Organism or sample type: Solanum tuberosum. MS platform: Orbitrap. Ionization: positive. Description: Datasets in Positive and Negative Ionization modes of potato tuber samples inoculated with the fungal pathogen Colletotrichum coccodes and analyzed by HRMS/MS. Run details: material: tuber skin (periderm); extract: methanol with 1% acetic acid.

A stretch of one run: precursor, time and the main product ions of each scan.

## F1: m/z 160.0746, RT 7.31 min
(66.035 4)
(92.038 5)
(93.045 13)
(118.041 5)
(119.049 21)
(120.056 100)
(133.064 19)
(137.058 5)
(138.067 66)
(142.086 6)
(145.051 5)
(160.075 59)

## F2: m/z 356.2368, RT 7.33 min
(66.065 5)
(73.029 12)
(146.090 7)
(314.156 9)
(356.237 100)

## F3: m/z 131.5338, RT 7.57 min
(62.930 12)
(85.077 10)
(88.005 80)
(91.030 16)
(97.010 100)
(106.015 11)
(107.951 4)
(115.965 26)
(116.973 10)
(121.967 9)

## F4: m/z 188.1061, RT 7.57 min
(62.930 5)
(65.027 24)
(66.035 5)
(106.053 87)
(107.061 31)
(120.056 6)
(121.967 18)
(122.072 4)
(123.965 22)
(123.982 29)
(146.072 4)
(146.981 4)
(146.998 17)
(147.067 21)
(147.079 56)
(148.074 5)
(148.087 4)
(161.082 7)
(165.009 100)
(165.077 7)
(188.106 7)

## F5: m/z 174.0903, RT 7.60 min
(65.027 11)
(92.037 76)
(106.053 13)
(133.063 53)
(147.078 12)
(174.089 100)

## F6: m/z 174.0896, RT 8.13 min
(65.027 13)
(92.038 82)
(106.053 14)
(111.055 3)
(132.056 4)
(133.064 60)
(147.079 12)
(174.090 100)

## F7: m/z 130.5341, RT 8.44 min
(87.005 100)
(96.010 13)
(113.964 26)

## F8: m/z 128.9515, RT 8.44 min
(85.008 18)
(86.007 100)
(94.013 5)
(95.013 26)
(111.969 28)
(112.100 23)

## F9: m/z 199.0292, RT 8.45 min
(74.097 8)
(97.008 16)
(106.992 24)
(125.002 100)
(158.002 23)
(176.013 35)
